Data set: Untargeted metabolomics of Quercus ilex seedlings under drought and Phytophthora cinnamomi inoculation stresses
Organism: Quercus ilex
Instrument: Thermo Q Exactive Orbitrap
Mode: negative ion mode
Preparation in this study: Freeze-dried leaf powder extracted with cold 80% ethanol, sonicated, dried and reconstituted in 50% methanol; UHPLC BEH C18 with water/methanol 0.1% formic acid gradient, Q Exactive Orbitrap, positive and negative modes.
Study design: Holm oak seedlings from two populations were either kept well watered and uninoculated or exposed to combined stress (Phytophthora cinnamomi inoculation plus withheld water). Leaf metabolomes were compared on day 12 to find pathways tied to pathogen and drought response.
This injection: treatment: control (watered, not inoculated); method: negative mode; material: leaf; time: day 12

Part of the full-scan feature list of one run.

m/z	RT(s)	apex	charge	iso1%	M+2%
549.0231	89	2.1e6	2	49	-
561.0219	89	2.1e6	2	55	-
298.0331	89	1.3e6	1	9	-
599.0196	89	1.1e6	2	61	-
170.9934	89	1.0e6	-	-	-
622.4922	89	1.0e6	2	54	-
610.0104	89	1.0e6	2	63	-
427.0645	89	5.7e5	-	-	-
173.0090	90	1.8e6	1	6	-
563.1615	90	8.4e5	1	23	-
362.1090	90	7.6e5	1	16	-
154.9985	90	5.4e5	-	-	-
112.9822	91	1.6e6	-	-	-
364.1248	92	8.8e5	-	-	-
165.0555	92	6.1e5	-	-	-
592.0286	92	5.2e5	2	56	-
147.0662	93	1.9e6	1	6	-
543.0402	93	1.2e6	2	42	-
815.0947	93	6.4e5	1	49	-
466.0281	94	4.5e6	-	-	-
645.1881	94	2.0e6	1	25	-
407.0437	94	8.5e5	2	36	-
171.0662	95	6.4e5	-	-	-
182.0458	96	2.4e6	1	10	-
282.0842	97	1.1e6	-	-	-
746.0448	97	8.8e5	2	60	-
219.0773	97	6.1e5	-	-	-
735.0536	98	3.6e6	2	74	-
697.0562	98	1.6e6	2	78	-
685.0574	98	1.1e6	2	63	-
664.0701	98	1.0e6	2	78	-
735.5233	98	6.2e5	2	86	-
346.0776	98	5.7e5	-	-	-
76.2322	98	5.1e5	-	-	-
637.0575	99	9.8e5	2	66	-
881.0456	100	1.1e6	1	33	12
805.0504	100	6.1e5	1	41	-
463.4920	100	5.6e5	2	54	-
781.0529	100	5.6e5	1	40	-
186.0771	101	2.6e6	1	10	-
441.0441	101	2.2e6	1	18	-
375.1293	101	6.1e5	-	-	-
205.0352	101	3.6e6	1	8	-
405.0937	101	2.0e6	1	22	-
745.1807	101	1.7e6	1	32	-
422.1385	101	6.8e5	1	23	-
299.0171	101	5.8e5	-	-	-
715.1912	101	5.8e5	1	25	-
457.0601	101	5.2e5	-	-	-
341.0511	101	5.0e5	-	-	-
685.1827	102	8.0e5	1	25	-
773.0915	102	6.5e5	2	97	-
461.0937	103	9.1e5	1	29	-
609.1248	103	8.8e5	1	36	-
523.0437	103	8.0e5	2	44	-
751.1512	105	5.6e5	1	44	-
535.0619	106	1.3e6	2	57	-
543.0402	106	5.3e5	-	-	-
96.9601	106	2.4e6	-	-	-
581.0372	106	7.2e5	2	48	-
315.0721	106	6.4e5	-	-	-
473.1067	107	1.1e6	-	-	-
407.0435	107	6.0e5	2	43	-
815.0946	107	5.5e5	1	45	-
421.1351	108	3.5e6	-	-	-
147.0662	108	1.7e6	-	-	-
671.0964	108	8.9e5	2	50	-
620.0729	109	6.6e5	2	71	-
265.0928	110	3.1e6	1	11	-
364.1247	110	5.5e5	-	-	-
363.0694	111	6.2e5	-	-	-
301.0927	111	6.7e5	-	-	-
347.0981	112	4.9e6	1	15	3
297.1188	112	2.2e6	1	13	-
633.0730	112	1.7e6	1	28	8
526.0074	112	1.2e6	2	50	-
538.4892	112	1.0e6	2	57	-
399.0695	112	9.4e5	1	15	-
933.0639	113	3.3e6	1	45	14
515.0163	113	2.0e6	2	49	-
477.0191	113	2.0e6	2	47	-
465.0202	113	1.4e6	2	47	-
118.9040	113	1.0e6	-	-	-
116.9069	113	9.6e5	-	-	-
474.0255	113	5.3e5	2	52	-
112.9816	114	2.2e6	-	-	-
405.0937	115	1.6e6	1	18	-
359.0982	115	7.0e5	1	15	-
881.1931	115	9.5e5	1	44	19
550.0311	116	8.4e5	2	64	-
112.9820	117	2.5e6	-	-	-
309.1189	118	1.5e6	1	15	-
645.1882	118	1.4e6	1	28	-
164.0353	119	1.6e6	-	-	-
167.0348	120	1.9e6	1	8	-
299.0406	120	1.7e6	1	13	-
317.0511	120	1.0e6	1	14	-
123.0451	120	9.4e5	-	-	-
205.0352	120	2.4e6	1	8	-
463.4919	120	6.6e5	2	49	-
547.0609	120	5.6e5	2	38	-
390.0228	120	5.2e5	2	37	-
881.0456	121	2.1e6	1	39	13
783.5703	121	8.4e5	-	-	-
851.0563	121	6.8e5	1	35	-
585.0583	121	6.0e5	2	54	-
411.0237	122	8.4e5	1	13	-
147.0662	123	1.6e6	1	9	-
325.1070	123	1.5e6	1	14	-
475.0335	123	1.1e6	2	34	-
401.1087	123	8.8e5	1	17	-
278.0280	123	7.2e5	-	-	-
611.0674	123	6.8e5	2	73	-
234.0981	123	5.4e5	-	-	-
451.1457	125	1.3e6	1	19	-
602.0624	125	1.1e6	2	70	-
345.0824	126	6.7e5	1	16	-
385.1350	126	6.2e5	-	-	-
299.0770	126	5.0e5	-	-	-
175.0611	127	6.2e5	-	-	-
296.0773	127	5.6e5	-	-	-
465.1037	127	5.1e5	1	26	-
112.9819	128	2.0e6	-	-	-
387.0832	128	1.3e6	1	22	-
173.0818	128	5.9e5	-	-	-
154.0508	129	5.7e5	-	-	-
647.2036	129	5.7e5	1	30	-
117.0556	129	2.3e6	-	-	-
142.9750	129	1.6e6	-	-	-
124.0403	129	5.4e5	-	-	-
341.0513	131	5.5e5	1	16	-
865.1984	132	3.3e6	1	55	18
381.1301	132	1.5e6	1	21	-
457.0600	132	8.4e5	1	17	-
903.1258	132	6.6e5	1	46	20
441.0442	133	3.4e6	1	14	4
112.9817	133	2.1e6	-	-	-
963.1750	133	5.1e5	1	53	19
111.0088	133	8.3e5	-	-	-
680.1013	133	7.4e5	2	58	-
532.0491	136	2.0e6	2	49	-
78.9590	137	4.5e6	-	-	-
112.9820	138	2.2e6	-	-	-
112.9816	138	1.9e6	-	-	-
602.5090	139	5.4e5	2	75	-
576.0531	140	4.0e6	2	49	-
538.0555	140	1.8e6	2	57	-
576.5234	140	1.1e6	2	64	-
526.0568	140	1.0e6	2	61	-
587.0440	140	9.9e5	2	53	-
405.0937	140	5.1e5	-	-	-
78.9590	142	4.3e6	-	-	-
299.0406	143	1.8e6	1	13	-
142.9749	146	1.6e6	-	-	-
228.0512	148	1.1e6	1	12	-
112.9817	150	2.1e6	-	-	-
131.0348	150	1.0e6	-	-	-
691.1067	153	1.9e6	1	31	10
423.0019	153	9.6e5	1	29	-
611.1404	153	7.6e5	1	34	8
449.9889	153	7.2e5	1	17	-
401.0277	153	6.3e5	1	18	-
501.0204	153	5.0e5	-	-	-
303.0508	154	3.7e6	1	17	8
341.0429	154	3.4e6	1	16	30
373.0537	154	1.9e6	1	19	-
425.0255	154	6.7e5	-	-	-
368.0618	154	6.1e5	1	18	-
301.0562	156	1.2e6	1	19	-
142.9749	159	1.6e6	-	-	-
112.9815	160	2.2e6	-	-	-
89.0243	160	1.1e6	-	-	-
134.8945	160	9.4e5	-	-	-
154.9281	160	6.8e5	-	-	-
198.9363	161	2.1e6	1	4	-
473.1066	161	2.0e6	1	19	5
180.9730	161	6.0e5	-	-	-
198.9178	162	7.9e5	-	-	-
336.8869	162	5.2e5	-	-	-
98.9738	163	6.1e5	-	-	-
176.9358	164	3.8e6	-	-	-
112.9822	164	2.2e6	-	-	-
142.9749	164	1.7e6	-	-	-
96.9601	164	2.5e6	-	-	-
113.0250	166	5.4e5	-	-	-
204.9021	167	1.0e6	-	-	-
247.8577	167	8.0e5	-	-	-
96.9602	168	2.4e6	-	-	-
212.9107	168	7.4e5	-	-	-
78.9590	169	5.0e6	-	-	-
285.9084	169	8.1e5	-	-	-
216.9282	170	4.4e6	-	-	-
314.9051	170	1.3e6	-	-	-
232.9442	170	1.0e6	-	-	-
284.9157	170	7.7e5	-	-	-
293.8635	170	5.7e5	-	-	-
241.8920	171	4.4e6	-	-	-
291.8745	171	9.2e5	-	-	-
239.9029	171	8.5e5	-	-	-
207.9311	172	4.4e6	-	-	-
173.0817	172	1.7e6	1	10	-
309.8793	172	8.8e5	-	-	-
393.0803	176	6.7e5	1	14	-
226.9274	176	5.3e5	-	-	-
295.1032	177	3.9e6	1	12	2
145.9307	177	1.2e6	-	-	-
248.9602	177	7.4e5	-	-	-
390.1040	177	5.3e5	1	21	-
305.0664	180	6.2e5	1	21	-
303.0508	181	1.2e6	1	20	-
591.1143	182	1.0e6	-	-	-
279.1084	182	2.4e6	1	12	-
483.0779	182	5.3e5	1	28	-
309.1189	183	2.1e6	1	12	-
315.0721	183	1.5e6	1	15	-
75.0087	183	6.5e5	-	-	-
364.1247	185	5.9e5	1	15	-
331.0668	186	1.0e6	1	14	-
671.0966	186	6.0e5	-	-	-
729.0895	186	5.7e5	2	56	-
112.9819	186	2.4e6	-	-	-
112.9815	186	2.3e6	-	-	-
174.9559	186	1.6e6	-	-	-
423.0335	187	4.3e6	1	15	5
585.0585	187	1.3e6	2	57	-
547.0608	187	1.2e6	2	53	-
535.0621	187	1.1e6	2	71	-
323.0407	187	1.0e6	-	-	-
782.0602	187	9.2e5	2	68	-
585.5286	187	8.2e5	2	40	-
596.0491	187	6.9e5	2	50	-
442.9920	187	6.1e5	1	18	-
393.0438	187	5.4e5	-	-	-
261.0073	188	3.6e6	1	11	5
439.0492	188	2.1e6	1	19	-
347.0381	188	6.2e5	-	-	-
197.0454	189	1.0e6	1	13	-
117.0555	189	9.4e5	-	-	-
147.0662	190	4.8e6	-	-	-
503.1175	191	4.3e6	1	22	5
405.1399	191	2.7e6	1	20	-
519.1328	191	1.4e6	1	23	-
479.1406	191	1.2e6	1	19	-
441.1168	191	7.6e5	1	19	30
311.1345	191	7.4e5	-	-	-
473.1277	191	6.4e5	-	-	-
230.0127	191	5.6e5	-	-	-
387.1292	191	5.3e5	-	-	-
459.1720	193	7.4e5	-	-	-
795.0828	194	7.8e5	2	98	-
166.9984	194	7.1e5	-	-	-
343.1030	194	5.7e5	-	-	-
591.1564	195	4.3e6	1	26	-
316.0327	195	3.5e6	2	29	-
475.5352	195	1.2e6	-	-	-
701.0707	195	8.5e5	2	63	-
198.0771	195	4.3e6	1	11	-
156.0665	195	2.2e6	1	9	-
423.0600	195	1.9e6	1	21	-
526.0567	195	7.6e5	2	34	-
296.0539	195	7.3e5	-	-	-
538.0558	195	6.4e5	-	-	-
685.0573	195	6.0e5	2	75	-
481.0993	195	5.4e5	-	-	-
123.0450	196	7.6e5	-	-	-
735.0535	196	7.0e5	2	70	-
697.0562	196	5.3e5	2	68	-
226.0355	196	5.1e5	-	-	-
161.0818	196	5.0e5	-	-	-
680.1012	197	4.4e6	2	78	-
550.0309	197	2.4e6	2	45	-
782.0599	197	1.9e6	2	82	-
609.1248	197	1.5e6	1	28	-
528.0361	197	1.3e6	2	58	-
479.0832	197	8.7e5	-	-	-
407.0959	197	7.3e5	-	-	-
154.0508	197	5.8e5	-	-	-
610.0596	199	3.7e6	2	62	-
318.0980	199	1.6e6	-	-	-
754.0909	199	1.1e6	2	72	-
429.1611	199	6.3e5	-	-	-
611.0671	200	4.9e6	2	62	-
671.0965	200	2.4e6	2	77	-
331.1032	200	1.5e6	1	16	-
377.1085	200	1.3e6	1	19	-
364.1245	200	1.1e6	1	16	-
363.1296	200	1.1e6	-	-	-
597.1065	200	9.6e5	2	45	-
487.1094	201	4.6e6	1	20	-
323.1345	201	4.6e6	1	15	-
783.5699	201	1.6e6	-	-	-
881.0456	201	1.2e6	1	39	17
401.1087	201	1.0e6	1	18	-
830.0972	201	9.8e5	2	95	-
585.0859	201	7.5e5	-	-	-
897.1883	201	7.4e5	1	45	-
390.0227	201	6.2e5	-	-	-
421.1119	201	6.0e5	-	-	-
994.0998	201	5.9e5	2	95	-
781.0525	201	5.1e5	-	-	-
218.1032	202	2.6e6	1	11	-
483.0780	202	1.5e6	1	19	-
393.1765	202	1.2e6	1	19	-
514.0383	202	1.2e6	2	51	-
329.0876	202	9.6e5	-	-	-
399.1505	202	8.6e5	-	-	-
347.0980	202	6.9e5	-	-	-
576.1271	203	5.0e6	2	59	-
497.1298	203	1.7e6	1	25	-
928.1080	203	9.0e5	2	102	-
797.0981	203	7.8e5	2	116	-
389.0725	203	6.5e5	-	-	-
549.1019	203	5.9e5	-	-	-
335.1346	204	3.7e6	1	16	-
117.0556	204	2.9e6	-	-	-
466.9891	204	1.1e6	1	21	-
299.0770	204	6.6e5	-	-	-
452.1277	204	4.9e5	-	-	-
536.0699	205	4.1e6	2	53	-
405.0495	205	4.0e6	1	15	-
475.0336	205	3.7e6	1	14	-
951.0743	205	1.3e6	1	53	21
449.1300	205	1.0e6	-	-	-
443.1769	205	8.2e5	1	18	-
541.0259	205	6.8e5	2	61	-
198.0407	205	6.6e5	-	-	-
849.1283	206	1.1e6	1	37	-
978.1414	206	9.6e5	2	95	-
184.0614	206	6.2e5	-	-	-
531.0751	206	5.3e5	-	-	-
533.0699	206	5.0e5	-	-	-
327.0508	206	4.2e6	1	19	-
561.0650	206	2.9e6	1	25	8
316.0327	206	2.6e6	2	28	-
279.1083	206	2.2e6	1	11	-
509.0933	206	1.3e6	1	32	-
601.0546	207	3.8e6	2	65	-
834.1103	207	2.8e6	2	85	-
451.1243	207	2.5e6	-	-	-
659.0595	207	9.5e5	2	63	-
828.1283	207	6.2e5	2	83	-
919.1028	207	5.3e5	-	-	-
651.5212	208	2.0e6	2	73	-
662.0417	208	1.2e6	2	69	-
609.0520	208	6.9e5	2	52	-
674.5235	208	6.6e5	2	55	-
619.0642	208	5.1e5	2	50	-
824.1332	209	8.3e5	2	85	-
405.0823	209	6.9e5	1	22	-
881.1933	210	4.9e6	1	45	17
617.0680	210	2.8e6	2	67	-
467.1194	211	4.6e6	1	21	-
204.0301	211	3.7e6	1	11	-
411.1295	211	1.5e6	1	20	-
565.0964	211	8.1e5	-	-	-
519.1033	211	7.4e5	2	55	-
433.0985	211	6.5e5	-	-	-
764.1045	211	5.6e5	2	64	-
302.0069	211	5.4e5	-	-	-
1039.2149	211	5.3e5	1	58	-
160.0402	211	4.9e5	-	-	-
342.0827	211	4.9e5	-	-	-
164.9569	212	3.4e6	-	-	-
207.9310	212	1.4e6	-	-	-
620.0729	212	1.2e6	1	24	-
216.9283	212	9.9e5	-	-	-
754.0913	212	9.1e5	2	75	-
241.8920	212	8.2e5	-	-	-
323.1344	212	7.8e5	-	-	-
221.9467	212	6.6e5	-	-	-
123.0451	212	5.1e5	-	-	-
584.1247	212	2.2e6	2	73	-
211.0611	212	1.5e6	1	8	-
353.0876	213	2.1e6	1	14	-
475.5353	213	2.0e6	1	7	-
606.1615	213	1.4e6	1	38	-
663.1358	213	7.1e5	2	81	-
311.1346	213	7.0e5	1	15	-
398.1090	213	5.3e5	-	-	-
487.1089	213	5.1e5	-	-	-
355.0669	214	1.1e6	1	16	-
618.0557	214	6.3e5	2	72	-
279.1083	215	3.3e6	1	10	-
576.1263	215	2.8e6	2	58	-
366.0827	215	2.2e6	1	16	-
419.0983	215	1.5e6	1	24	-
345.1188	215	1.1e6	-	-	-
315.1084	216	1.6e6	1	14	-
600.1195	216	7.2e5	1	40	-
697.0957	216	6.2e5	1	46	-
443.1769	216	6.2e5	-	-	-
448.1461	217	8.1e5	1	24	-
145.0505	217	6.7e5	-	-	-
137.0242	217	1.4e6	1	10	-
359.0981	217	1.3e6	1	19	-
671.0974	217	1.2e6	2	85	-
465.1041	217	1.1e6	1	25	-
313.0928	217	7.5e5	1	18	-
664.0703	218	3.4e6	2	60	-
599.1164	218	2.0e6	-	-	-
